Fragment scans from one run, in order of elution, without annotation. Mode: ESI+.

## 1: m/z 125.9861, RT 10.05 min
58.0665 3
84.9609 9
124.0406 3
124.0872 100

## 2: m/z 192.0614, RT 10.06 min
59.0501 5
82.0145 6
86.9943 7
100.0248 16
105.0037 8
110.0091 12
118.0353 5
128.0195 100
129.0222 16
130.0186 12
146.0298 23
147.0331 3
151.0354 10

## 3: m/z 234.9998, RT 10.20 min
70.8899 7
101.0613 30
119.0960 8
152.9493 46
170.9602 86
192.0827 10
193.9761 7
194.0966 100
217.1103 8

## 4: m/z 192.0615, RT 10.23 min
59.0500 5
68.9836 3
82.0145 6
86.9943 8
100.0249 17
105.0037 8
110.0090 14
118.0353 6
128.0195 100
129.0206 16
130.0168 11
146.0299 24
147.0332 3
151.0354 10

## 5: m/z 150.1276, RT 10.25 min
59.0504 2
68.9835 2
82.0152 6
86.9935 8
89.0603 29
100.0248 22
105.0037 12
110.0104 6
118.0352 9
128.0194 50
129.0222 6
134.0618 5
135.1053 2
146.0299 10
148.1138 6
150.1278 100

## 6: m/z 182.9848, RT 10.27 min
56.9660 6
81.0713 3
83.0865 4
84.9603 100
95.0867 4
98.9857 38
102.9718 20
113.9642 26
118.9690 3
120.9819 4
123.0820 6
125.9875 4
127.0170 13
131.9756 7
137.0973 4
141.9598 4
143.9988 16

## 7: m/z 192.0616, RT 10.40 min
59.0499 5
68.9836 3
82.0144 5
86.9943 7
100.0248 16
105.0036 8
110.0090 13
118.0351 6
128.0194 100
129.0222 16
130.0168 11
146.0298 22
147.0312 3
151.0353 9

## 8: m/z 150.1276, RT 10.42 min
68.9836 5
82.0153 7
86.9934 10
89.0603 35
100.0249 27
105.0038 13
110.0105 7
118.0366 8
123.0150 4
128.0195 60
129.0220 6
134.0617 7
135.1054 2
146.0300 13
148.1139 5
150.1278 100

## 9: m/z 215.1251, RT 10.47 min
84.9613 15
88.0770 6
92.9513 14
99.0448 6
111.0809 3
132.9037 3
149.1649 3
151.9884 4
155.0718 6
181.1242 10
213.1468 6
215.1255 100

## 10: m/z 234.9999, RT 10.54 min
63.0890 6
101.0612 31
136.1412 7
152.9488 37
159.9843 6
170.9578 66
172.9792 8
173.0829 10
192.0827 11
194.0963 100
217.1093 8

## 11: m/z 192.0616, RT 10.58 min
59.0500 5
68.9836 3
82.0144 5
86.9943 7
100.0249 16
105.0037 8
110.0090 12
118.0350 5
128.0194 100
129.0222 15
130.0184 11
146.0298 21
147.0311 4
151.0353 11

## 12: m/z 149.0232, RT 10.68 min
64.9281 25
82.0150 3
86.9944 5
89.0603 17
100.0248 20
105.0049 8
105.9549 5
110.0100 5
118.0366 7
123.9646 100
124.9691 5
128.0194 41
135.1059 7
146.0299 12
146.9804 10
149.0234 11

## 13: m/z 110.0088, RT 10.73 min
69.0462 52
70.0662 39
104.0970 10
108.0812 100

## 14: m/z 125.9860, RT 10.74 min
84.9609 3
124.0872 100

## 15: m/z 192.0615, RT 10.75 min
59.0500 5
68.9837 3
82.0153 6
86.9943 7
100.0248 15
105.0037 8
110.0103 12
118.0366 6
128.0194 100
129.0223 16
130.0185 11
146.0298 22
147.0310 4
151.0353 11

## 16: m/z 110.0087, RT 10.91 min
67.0553 11
69.0460 23
70.0665 58
108.0812 100

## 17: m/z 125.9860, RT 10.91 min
81.0712 4
124.0407 4
124.0872 100

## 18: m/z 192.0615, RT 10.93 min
59.0500 5
82.0152 6
86.9943 7
100.0248 16
105.0049 7
110.0103 14
118.0352 6
128.0194 100
129.0221 18
130.0185 11
146.0298 23
147.0309 3
151.0352 11

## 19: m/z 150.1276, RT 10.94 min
68.9832 1
82.0153 4
86.9943 5
89.0603 28
100.0248 18
105.0037 10
110.0104 3
118.0351 7
128.0193 40
129.0224 4
134.0600 6
135.1057 3
146.0299 11
148.1139 4
150.1277 100

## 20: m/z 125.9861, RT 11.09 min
109.0775 3
124.0871 100

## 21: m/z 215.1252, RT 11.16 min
74.0974 3
80.9491 3
88.0770 6
95.0872 5
111.0457 4
123.0822 3
173.0828 4
181.1240 4
213.1434 4
215.1255 100

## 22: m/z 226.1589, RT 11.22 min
90.9772 100
95.0867 4
100.1134 4
109.1024 4
114.9575 4
115.9657 3
116.9732 5
117.9799 16
119.9765 4
158.9662 11
161.9709 5
226.1591 85

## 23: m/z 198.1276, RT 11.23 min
72.0457 5
74.0972 100
90.9773 34
100.0763 32
158.1552 5
198.1278 77

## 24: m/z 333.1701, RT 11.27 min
145.0397 75
146.0434 6
163.0502 100
164.0538 8
288.1132 50
289.1163 13

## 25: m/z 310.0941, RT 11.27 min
69.0707 5
145.0416 5
177.0485 6
213.1022 20
233.1083 38
234.1119 6
251.0826 4
251.0952 5
251.1190 100
252.1223 15
265.1346 49
266.1379 9

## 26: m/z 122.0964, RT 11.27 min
122.0748 1
122.0966 100

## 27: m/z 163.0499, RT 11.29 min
51.0814 6
54.9097 7
59.0505 8
82.0152 15
100.0260 100
118.0367 42
124.0887 42
145.0417 31
146.0852 10
146.0983 9
161.1095 72
163.0507 62

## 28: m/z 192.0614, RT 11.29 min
59.0501 12
68.9836 5
82.0153 8
86.9934 14
100.0249 26
101.0269 4
105.0038 12
110.0103 15
118.0353 7
128.0195 100
129.0221 14
130.0169 10
146.0298 23
147.0326 3
151.0357 15

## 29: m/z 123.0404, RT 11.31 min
83.0611 100

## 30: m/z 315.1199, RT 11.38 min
67.0554 8
69.0708 7
71.0868 9
81.0712 13
83.0868 10
95.0503 7
95.0868 11
109.1025 10
116.0718 8
126.0009 6
194.9166 7
279.2359 8
315.1205 100

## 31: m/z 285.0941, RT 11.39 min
86.0611 4
100.0769 5
137.8389 4
239.0561 4
253.0683 46
267.0876 15
268.0917 100
268.2636 57
269.0992 21
285.0948 82

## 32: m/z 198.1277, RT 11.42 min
72.0457 2
74.0972 62
83.0869 3
90.9782 34
100.0761 21
158.1546 5
164.7922 2
198.1277 100

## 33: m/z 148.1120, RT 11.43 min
64.9281 24
105.9553 6
123.9646 100
124.9695 3
148.1120 30

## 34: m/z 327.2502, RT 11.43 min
64.0655 4
87.1059 4
95.0502 7
98.9847 100
107.0509 5
125.0831 4
145.0231 4
174.9937 7
188.8091 4
275.2047 5
327.2506 71

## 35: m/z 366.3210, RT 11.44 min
89.0603 84
119.9432 7
151.0968 100
212.0062 7
265.9637 7

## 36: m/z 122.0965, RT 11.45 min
122.0966 100

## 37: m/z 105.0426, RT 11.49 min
64.0166 100
92.1174 11
103.1316 29

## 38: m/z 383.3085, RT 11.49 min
65.0321 4
69.0456 64
123.0427 5
153.0329 4
232.9087 4
253.1078 4
383.3087 100

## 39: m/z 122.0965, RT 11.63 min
83.0619 1
122.0967 100

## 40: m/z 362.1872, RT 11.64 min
89.0611 11
90.9772 76
92.1161 3
147.0804 100
148.0857 11
151.0984 8
158.9640 25
226.9514 17

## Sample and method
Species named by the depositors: Law enforcement seizures, Powder
Preparation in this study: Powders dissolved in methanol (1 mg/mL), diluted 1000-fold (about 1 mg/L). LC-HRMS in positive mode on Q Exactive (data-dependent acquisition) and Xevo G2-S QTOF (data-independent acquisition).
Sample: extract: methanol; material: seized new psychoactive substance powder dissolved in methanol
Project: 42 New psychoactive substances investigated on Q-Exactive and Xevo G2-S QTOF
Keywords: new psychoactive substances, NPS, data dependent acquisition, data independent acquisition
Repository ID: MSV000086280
